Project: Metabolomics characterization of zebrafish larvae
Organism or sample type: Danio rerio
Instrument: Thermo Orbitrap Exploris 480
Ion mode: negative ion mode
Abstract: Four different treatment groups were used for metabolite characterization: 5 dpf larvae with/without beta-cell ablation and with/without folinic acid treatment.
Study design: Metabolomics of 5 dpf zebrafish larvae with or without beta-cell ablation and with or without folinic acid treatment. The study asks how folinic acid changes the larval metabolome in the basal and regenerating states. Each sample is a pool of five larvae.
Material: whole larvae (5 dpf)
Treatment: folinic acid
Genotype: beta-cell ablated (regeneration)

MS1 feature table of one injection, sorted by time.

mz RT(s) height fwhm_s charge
564.344 277 7.3e4 25 -
426.090 277 5.8e4 22 -
294.067 278 2.2e5 22 -
196.045 278 1.4e5 22 -
819.529 279 8.7e4 23 -
202.066 279 7.1e4 12 -
303.003 279 3.2e5 12 1
269.106 279 7.2e4 22 -
406.067 280 5.2e5 13 1
315.003 280 7.8e4 13 -
77.015 280 7.6e4 78 -
79.030 281 4.4e5 28 -
111.009 281 3.6e5 20 -
221.039 281 1.5e5 107 -
189.034 281 1.4e5 22 -
760.492 281 1.0e5 20 -
282.252 281 8.7e4 16 -
138.988 281 6.1e4 18 -
300.987 281 5.6e4 7 -
106.041 281 1.5e5 95 -
849.546 281 9.1e4 22 -
347.026 281 8.6e4 22 -
862.560 281 8.4e4 25 1
189.004 281 7.4e4 12 -
194.906 281 7.3e4 4 -
191.108 282 1.6e5 136 -
149.995 282 6.2e4 28 -
145.014 283 1.3e5 43 -
91.004 283 7.6e4 80 -
85.030 283 2.6e5 13 -
71.014 283 1.6e5 32 -
277.057 283 5.7e4 19 -
295.067 284 1.5e5 25 -
237.025 284 1.1e5 20 -
83.014 284 6.9e4 22 -
837.525 285 8.6e4 31 -
174.013 285 6.2e4 23 -
110.976 285 5.1e5 4 -
845.545 285 3.3e5 31 1
284.268 285 7.8e4 67 -
237.055 285 6.7e4 19 -
281.249 286 3.5e5 134 -
112.988 286 3.1e5 34 -
142.999 286 2.5e5 20 -
349.098 286 2.1e5 42 -
197.046 286 5.7e4 9 -
88.004 287 4.2e5 15 -
191.020 287 3.5e5 53 -
216.015 287 3.2e5 18 1
234.026 287 2.3e5 26 -
219.015 287 7.2e4 26 -
667.087 287 5.8e4 41 -
135.042 287 5.6e4 46 -
295.031 289 8.5e4 22 -
200.998 290 1.1e5 19 -
263.140 292 8.8e4 20 -
172.098 292 1.5e5 22 -
343.098 292 1.3e5 13 -
116.929 293 4.7e5 18 -
95.025 293 2.8e5 12 -
133.060 293 1.3e5 16 -
85.004 294 6.3e5 18 -
150.067 294 4.2e5 16 -
763.580 294 6.7e4 18 -
278.090 294 2.3e5 29 -
149.064 294 1.1e5 15 -
164.035 294 8.9e4 22 -
106.078 294 7.3e4 15 -
324.060 295 4.7e5 36 -
765.576 295 7.0e4 25 -
391.033 296 7.0e4 8 -
323.062 297 1.1e5 14 -
354.048 298 9.3e4 11 -
132.038 298 8.4e4 12 -
293.151 298 8.1e4 17 -
871.560 298 3.8e5 30 -
874.560 298 2.1e5 25 -
762.577 298 1.2e5 29 -
161.017 298 6.8e4 14 -
87.045 300 6.6e4 12 -
85.030 300 2.4e5 12 -
162.021 301 4.7e5 14 -
117.028 301 1.3e5 16 -
875.563 301 1.2e5 36 -
281.109 301 9.4e4 29 -
155.010 301 7.3e4 12 -
786.508 302 2.7e5 31 1
872.564 302 2.2e5 33 -
888.575 302 9.8e4 23 1
171.066 302 3.9e5 21 1
202.091 302 5.7e4 10 -
165.023 303 1.1e5 76 -
257.206 303 7.3e4 20 -
129.019 304 6.3e5 42 -
109.041 304 2.0e5 66 -
103.015 304 7.6e4 3 -
88.004 305 4.2e5 11 -
228.062 305 6.0e4 20 -
115.040 305 5.5e4 4 -
134.047 307 4.4e5 21 1
227.104 308 1.3e5 23 1
202.066 308 6.6e4 21 -
85.004 309 5.8e5 5 -
79.030 309 4.1e5 10 1
192.990 310 6.4e4 15 -
202.069 310 5.5e4 7 -
220.065 311 8.4e4 21 -
115.040 311 5.6e4 4 -
143.039 312 1.3e5 6 -
88.004 313 4.1e5 12 -
99.030 314 1.3e5 16 -
143.046 314 1.0e5 18 -
116.929 315 4.9e5 6 -
178.072 315 2.0e5 20 -
107.054 315 1.2e5 14 -
173.005 315 1.0e5 18 -
230.065 315 6.5e4 14 -
200.019 315 5.8e4 15 -
143.033 315 4.3e5 19 -
235.046 315 2.9e5 37 -
89.024 315 2.7e5 4 -
171.008 315 2.4e5 15 -
143.039 315 1.4e5 14 -
172.958 315 1.1e5 3 -
291.099 315 8.6e4 30 -
180.013 315 7.2e4 15 -
204.022 315 7.0e4 24 -
302.057 315 6.2e4 11 -
293.052 316 1.2e5 12 -
314.209 316 1.0e5 20 -
180.034 316 8.0e4 15 -
747.565 317 1.8e5 44 -
181.072 317 1.2e5 19 -
171.043 317 7.3e4 14 -
135.038 317 7.0e4 14 -
136.028 318 1.5e5 17 -
85.004 319 5.6e5 5 -
330.061 319 1.3e5 19 -
362.072 319 7.4e4 21 -
252.063 319 9.6e4 16 -
182.075 319 7.4e4 11 -
589.176 320 2.3e5 14 -
141.989 320 1.3e5 15 -
352.043 320 7.7e4 16 -
294.106 321 7.7e4 20 -
195.087 322 8.3e4 16 -
279.039 322 2.6e5 21 -
215.073 322 8.1e4 11 -
239.078 322 6.3e4 18 -
363.075 322 5.7e4 15 -
749.573 322 5.7e4 13 -
89.007 323 1.8e5 15 -
73.030 324 2.3e5 14 -
194.906 324 8.9e4 2 -
234.048 324 7.5e4 9 -
103.035 324 5.7e4 10 -
290.063 324 2.0e5 17 -
261.128 324 1.7e5 18 1
761.581 324 1.4e5 20 -
529.155 324 1.2e5 12 1
216.053 324 9.4e4 11 -
590.179 324 7.1e4 16 -
825.547 325 3.1e5 28 1
748.568 325 1.4e5 18 -
234.079 325 7.5e4 28 -
553.152 325 6.4e4 20 -
99.009 326 2.9e5 43 -
394.100 326 8.2e4 13 -
290.071 326 6.4e4 12 -
225.063 326 9.3e4 9 -
91.031 326 6.7e4 5 -
201.058 327 2.9e5 11 -
305.070 327 9.3e4 11 -
200.061 327 6.2e4 20 -
294.038 328 1.2e5 28 -
838.560 328 2.6e5 17 1
475.170 328 1.0e5 17 -
263.041 328 8.9e4 18 -
281.036 328 8.0e4 22 -
833.544 328 6.7e4 44 -
868.571 328 6.4e4 17 -
225.098 328 5.8e4 12 -
254.087 329 6.1e5 20 -
471.149 329 4.9e5 18 -
272.056 329 4.0e5 26 1
281.051 329 2.2e5 24 -
235.060 329 1.8e5 26 -
299.075 329 1.6e5 20 -
192.053 329 1.3e5 25 -
289.068 329 1.2e5 20 -
253.083 329 1.2e5 20 -
91.031 329 9.0e4 3 -
297.059 329 8.7e4 24 -
297.092 329 7.9e4 17 -
236.175 329 7.7e4 18 -
191.045 329 7.3e4 18 -
292.060 329 6.7e4 24 -
236.050 329 6.1e4 9 -
318.082 330 7.1e4 24 -
410.095 330 6.7e4 22 -
